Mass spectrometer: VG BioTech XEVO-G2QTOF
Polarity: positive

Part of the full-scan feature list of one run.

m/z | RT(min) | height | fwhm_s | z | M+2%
173.096 | 5.26 | 3.0e2 | 4 | - | -
124.086 | 5.26 | 6.7e1 | 4 | - | -
608.784 | 5.27 | 6.7e1 | 3 | - | -
215.146 | 5.27 | 2.3e1 | 8 | - | -
737.331 | 5.38 | 5.3e3 | 3 | 1 | -
719.317 | 5.38 | 1.6e3 | 2 | 1 | -
122.027 | 5.38 | 2.5e2 | 2 | - | -
551.241 | 5.38 | 2.1e2 | 2 | - | -
263.145 | 5.38 | 3.7e1 | 4 | - | -
169.085 | 5.47 | 1.2e3 | 10 | 1 | 4
485.252 | 5.47 | 2.7e2 | 8 | - | -
584.219 | 5.47 | 2.3e2 | 8 | - | -
467.243 | 5.47 | 1.1e2 | 6 | - | -
123.079 | 5.48 | 3.6e2 | 4 | - | -
584.231 | 5.48 | 1.8e2 | 8 | - | -
431.221 | 5.48 | 1.5e2 | 4 | - | -
486.252 | 5.48 | 1.4e2 | 5 | - | -
173.095 | 5.48 | 6.8e1 | 12 | - | -
504.263 | 5.48 | 5.6e1 | 6 | - | -
281.156 | 5.49 | 6.3e1 | 6 | - | -
125.095 | 5.52 | 2.2e2 | 12 | - | -
583.226 | 5.53 | 5.4e2 | 4 | - | -
126.063 | 5.57 | 4.2e1 | 8 | - | -
123.076 | 5.62 | 6.3e1 | 4 | - | -
143.068 | 5.72 | 1.5e2 | 6 | - | -
159.119 | 5.72 | 9.8e1 | 7 | - | -
423.291 | 5.73 | 3.9e2 | 3 | - | -
131.086 | 5.73 | 4.1e1 | 5 | - | -
147.115 | 5.74 | 5.9e1 | 3 | - | -
95.049 | 5.74 | 3.2e1 | 4 | - | -
170.093 | 5.79 | 1.6e2 | 7 | - | -
125.099 | 5.82 | 2.6e2 | 5 | - | -
107.084 | 5.82 | 1.5e2 | 5 | - | -
169.086 | 5.83 | 2.1e3 | 9 | - | -
567.225 | 5.83 | 1.7e3 | 10 | - | -
568.236 | 5.83 | 7.2e2 | 7 | - | -
125.094 | 5.83 | 1.5e2 | 8 | - | -
125.057 | 5.83 | 5.2e1 | 7 | - | -
123.080 | 5.84 | 3.0e2 | 7 | - | -
170.084 | 5.84 | 1.1e2 | 4 | - | -
381.141 | 5.84 | 1.1e2 | 8 | - | -
283.180 | 5.84 | 7.6e1 | 9 | - | -
283.167 | 5.84 | 5.9e1 | 5 | - | -
433.238 | 5.86 | 1.5e2 | 4 | - | -
221.129 | 5.86 | 7.7e1 | 4 | - | -
151.078 | 5.86 | 5.5e1 | 11 | - | -
126.102 | 5.86 | 3.4e1 | 6 | - | -
379.118 | 5.86 | 3.0e1 | 6 | - | -
568.226 | 5.87 | 5.0e2 | 10 | - | -
415.220 | 5.87 | 7.0e1 | 6 | - | -
415.231 | 5.88 | 7.3e1 | 8 | - | -
145.102 | 5.89 | 3.6e1 | 7 | - | -
125.097 | 5.91 | 2.2e2 | 6 | - | -
265.162 | 5.91 | 5.9e1 | 4 | - | -
170.091 | 5.92 | 1.4e2 | 3 | - | -
169.086 | 6.04 | 2.0e2 | 3 | - | -
171.098 | 6.20 | 3.0e1 | 2 | - | -
123.081 | 6.25 | 1.9e2 | 5 | - | -
125.095 | 6.30 | 7.5e1 | 7 | - | -
515.204 | 6.46 | 1.1e2 | 2 | - | -
253.198 | 6.49 | 3.4e1 | 2 | - | -
510.187 | 6.63 | 6.0e1 | 2 | - | -
510.170 | 6.63 | 5.2e1 | 2 | - | -
509.176 | 6.63 | 2.0e2 | 1 | - | -
169.085 | 6.73 | 5.0e1 | 3 | - | -
125.094 | 6.73 | 5.6e1 | 2 | - | -
449.231 | 6.79 | 1.1e2 | 3 | - | -
413.213 | 6.80 | 5.5e1 | 2 | - | -
125.095 | 6.88 | 3.4e1 | 4 | - | -
973.530 | 6.90 | 2.6e3 | 3 | 1 | 20
283.170 | 6.90 | 1.3e3 | 3 | - | -
433.237 | 6.90 | 7.4e2 | 3 | 1 | -
397.210 | 6.90 | 9.4e1 | 5 | - | -
469.260 | 6.91 | 1.7e3 | 3 | 1 | -
169.086 | 6.91 | 7.7e2 | 3 | - | -
415.221 | 6.91 | 1.9e2 | 3 | - | -
451.250 | 6.92 | 4.2e2 | 7 | - | -
938.524 | 6.92 | 7.4e1 | 4 | - | -
433.240 | 7.25 | 2.2e2 | 4 | - | -
511.202 | 7.71 | 2.3e2 | 1 | - | -
547.251 | 10.81 | 9.4e1 | 3 | - | -
519.255 | 10.82 | 5.9e1 | 3 | - | -
607.256 | 10.82 | 6.4e2 | 2 | - | -
608.246 | 10.82 | 3.4e2 | 3 | - | -
608.283 | 10.83 | 8.5e1 | 4 | - | -
608.230 | 10.83 | 6.7e1 | 1 | - | -
459.218 | 11.11 | 1.5e2 | 3 | - | -
624.273 | 11.11 | 2.1e2 | 4 | - | -
593.276 | 11.18 | 1.8e4 | 3 | 1 | 1
533.254 | 11.18 | 2.5e3 | 3 | 1 | -
592.271 | 11.18 | 6.7e2 | 3 | - | -
591.261 | 11.18 | 1.2e2 | 4 | - | -
596.282 | 11.18 | 9.4e1 | 3 | - | -
460.220 | 11.18 | 3.5e2 | 3 | - | -
565.244 | 11.23 | 4.3e1 | 6 | - | -
461.218 | 11.23 | 1.2e2 | 6 | - | -
431.194 | 11.39 | 1.0e2 | 2 | - | -
474.233 | 11.39 | 9.1e1 | 6 | - | -
519.281 | 11.39 | 7.3e1 | 4 | - | -
607.290 | 11.40 | 2.7e4 | 3 | 1 | 11
